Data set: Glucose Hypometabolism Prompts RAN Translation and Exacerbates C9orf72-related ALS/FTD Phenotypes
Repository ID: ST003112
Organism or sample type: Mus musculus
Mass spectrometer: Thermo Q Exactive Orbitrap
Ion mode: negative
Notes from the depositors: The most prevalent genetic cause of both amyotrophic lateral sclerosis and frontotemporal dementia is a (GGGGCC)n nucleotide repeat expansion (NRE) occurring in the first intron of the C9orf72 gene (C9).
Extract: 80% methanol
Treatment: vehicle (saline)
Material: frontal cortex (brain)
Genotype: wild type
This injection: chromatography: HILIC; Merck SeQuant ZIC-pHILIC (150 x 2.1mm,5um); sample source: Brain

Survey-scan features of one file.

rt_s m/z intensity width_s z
1003 119.030 3.0e4 27 -
1003 119.069 2.3e4 95 -
1003 286.974 2.3e4 101 -
1006 246.981 5.8e4 100 -
1006 345.015 3.2e4 88 -
1006 237.004 3.2e4 18 -
1007 313.931 1.2e5 83 -
1008 125.900 3.2e4 16 -
1008 119.039 3.1e4 73 -
1011 263.035 1.2e5 128 -
1011 116.972 4.2e4 113 -
1011 328.984 2.9e4 93 -
1013 141.023 3.1e4 104 -
1014 209.009 3.1e5 14 1
1014 128.030 2.9e4 24 -
1015 141.011 3.3e4 54 -
1017 235.953 2.8e5 85 -
1017 119.030 2.9e4 22 -
1017 291.027 2.4e4 268 -
1018 204.970 3.5e4 107 -
1021 125.044 3.2e4 166 -
1023 334.969 2.4e4 77 -
1023 237.950 2.2e4 79 -
1023 189.040 2.1e4 61 -
1025 125.900 2.4e4 19 -
1026 299.001 6.4e4 170 -
1026 273.883 4.9e4 56 -
1026 488.905 2.3e4 121 -
1028 195.906 1.2e5 81 -
1028 191.029 2.3e4 22 -
1029 302.052 2.9e5 12 1
1029 342.044 6.9e4 11 -
1029 196.903 3.5e4 81 -
1029 388.892 3.5e4 111 -
1029 204.938 2.3e4 37 -
1030 222.028 6.5e4 117 -
1030 202.943 4.5e4 35 -
1032 229.954 3.3e4 39 -
1032 128.030 2.6e4 8 -
1032 274.880 2.4e4 75 -
1033 117.929 2.3e4 68 -
1034 210.931 7.1e4 95 -
1036 292.958 5.9e4 151 -
1036 350.860 4.8e4 75 1
1036 141.011 2.8e4 39 -
1037 116.928 1.9e5 81 -
1037 292.946 7.4e4 89 -
1037 142.996 6.8e4 111 -
1037 452.938 3.2e4 71 -
1037 119.030 2.4e4 35 -
1037 534.887 2.3e4 88 -
1038 250.947 4.4e4 158 -
1038 213.026 3.8e4 180 -
1038 236.953 3.2e4 79 -
1038 119.031 2.4e4 11 -
1040 137.003 3.5e5 129 -
1040 272.883 2.1e5 84 -
1040 434.928 3.1e4 69 -
1041 408.900 2.2e4 38 -
1042 181.009 8.1e4 113 -
1044 256.991 2.0e5 162 -
1044 180.017 4.2e4 96 -
1044 470.895 2.6e4 46 -
1045 109.041 1.3e5 337 -
1045 172.970 3.9e4 69 -
1045 162.983 2.5e4 71 -
1046 171.066 5.3e4 316 -
1046 192.911 4.3e4 83 -
1046 119.039 3.0e4 27 -
1046 128.040 2.8e4 39 -
1046 261.017 2.3e4 71 -
1048 100.985 5.3e4 130 -
1048 239.020 2.4e4 37 -
1048 314.930 2.3e4 84 -
1048 89.003 2.1e4 11 -
1049 114.936 6.3e4 34 -
1051 208.934 1.7e5 97 -
1051 170.997 7.7e4 122 -
1051 196.970 2.2e4 43 -
